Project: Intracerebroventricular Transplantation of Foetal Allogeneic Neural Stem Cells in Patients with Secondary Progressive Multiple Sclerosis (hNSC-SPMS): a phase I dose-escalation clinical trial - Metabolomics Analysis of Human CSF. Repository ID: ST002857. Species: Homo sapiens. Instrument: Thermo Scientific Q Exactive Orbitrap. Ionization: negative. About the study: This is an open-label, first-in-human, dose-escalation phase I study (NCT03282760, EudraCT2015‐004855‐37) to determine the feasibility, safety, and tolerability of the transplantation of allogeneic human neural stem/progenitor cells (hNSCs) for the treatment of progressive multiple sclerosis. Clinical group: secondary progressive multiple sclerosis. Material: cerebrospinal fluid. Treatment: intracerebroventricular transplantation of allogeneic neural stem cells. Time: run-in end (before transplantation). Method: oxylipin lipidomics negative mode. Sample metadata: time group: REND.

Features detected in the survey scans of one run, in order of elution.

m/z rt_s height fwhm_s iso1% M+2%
123.9454 76 3.5e4 63 - -
134.9869 76 2.5e4 13 - -
122.0237 76 2.4e4 13 - -
169.0863 76 3.0e4 31 - -
588.9797 76 2.4e4 10 - -
500.0908 76 2.3e4 7 - -
262.9456 76 2.2e4 9 - -
209.8335 77 2.8e4 14 - -
192.9354 77 2.3e4 3 - -
114.9351 77 5.3e4 65 - -
502.8474 77 2.2e4 6 - -
187.0971 77 2.1e5 8 10 -
197.9020 77 5.1e4 60 - -
209.0791 77 4.4e4 7 - -
192.1138 77 4.0e4 63 - -
194.9239 77 2.5e4 30 - -
144.9225 77 2.5e4 12 - -
281.9685 77 2.2e4 11 - -
154.0865 78 5.8e4 149 - -
196.8846 78 2.3e4 3 - -
161.8491 78 3.1e4 16 - -
122.0713 78 2.5e4 7 - -
185.0273 79 6.8e4 6 - -
150.9820 79 4.9e4 57 - -
586.9826 79 2.5e4 14 - -
166.9099 79 2.3e4 3 - -
105.9346 79 2.2e4 9 - -
146.9225 79 6.6e4 24 - -
217.8656 79 2.9e4 14 - -
660.0011 79 2.9e4 14 - -
254.1007 79 2.4e4 2 - -
186.1131 79 3.3e5 6 10 -
163.8461 79 3.1e4 15 - -
125.0961 79 2.9e4 7 - -
365.8884 80 3.5e4 27 - -
129.8661 80 2.6e4 10 - -
257.1761 80 2.4e4 9 - -
190.9492 80 2.2e4 3 - -
204.9931 80 2.4e4 18 - -
140.0819 81 3.3e4 55 - -
209.1293 81 3.2e4 47 - -
139.0867 81 2.8e4 66 - -
209.0454 81 2.7e4 3 - -
252.1356 81 2.2e4 7 - -
158.8923 81 3.8e4 148 - -
152.9037 81 3.2e4 51 - -
196.8847 81 2.1e4 10 - -
206.9724 81 4.9e4 66 - -
598.0079 81 2.2e4 3 - -
187.8731 82 2.3e4 15 - -
606.0391 82 2.3e4 4 - -
259.9467 82 2.3e4 3 - -
146.9224 83 6.4e4 3 - -
181.8969 83 5.2e4 69 - -
157.8622 83 2.3e4 8 - -
223.1199 83 2.2e4 4 - -
241.0393 83 2.2e4 8 - -
178.9772 83 2.1e5 68 - -
189.0076 83 2.9e4 20 - -
213.1242 83 2.4e4 33 - -
190.9279 84 2.3e5 138 - -
176.9979 84 3.1e4 27 - -
309.8567 84 2.6e4 11 - -
225.8972 84 4.5e4 69 - -
229.8742 84 3.5e4 64 - -
108.0443 85 6.7e4 72 - -
258.9789 85 2.8e4 10 - -
258.9162 85 3.3e4 87 - -
335.9610 85 2.5e4 6 - -
297.8276 85 2.5e4 13 - -
235.9261 85 2.2e5 66 - -
152.9777 85 6.0e4 70 - -
181.0614 86 2.1e4 8 - -
141.0548 86 2.5e4 5 - -
157.0974 87 3.9e4 49 - -
213.1131 87 2.3e4 8 - -
144.9584 87 8.1e4 133 - -
169.0976 87 6.8e4 69 - -
234.1248 87 3.7e4 62 - -
211.1086 87 2.7e4 55 - -
170.0816 87 2.5e4 28 - -
140.0707 87 1.3e5 85 - -
329.8592 87 8.9e4 8 - -
153.1025 87 7.3e4 70 - -
124.0393 87 6.2e4 66 - -
184.0974 87 3.6e4 41 - -
248.1407 87 3.2e4 66 - -
132.0656 87 3.1e4 39 - -
166.0866 87 2.9e4 50 - -
271.2283 87 2.3e4 4 - -
113.0708 88 3.2e5 148 - -
155.0818 88 1.5e5 66 - -
181.0977 88 8.0e4 70 - -
188.9487 88 7.8e4 138 - -
236.1406 88 4.4e4 67 - -
225.1244 88 3.4e4 58 - -
186.8992 88 2.9e4 53 - -
146.0239 88 5.0e4 10 - -
293.8825 89 5.3e4 6 - -
337.8910 89 5.0e4 8 - -
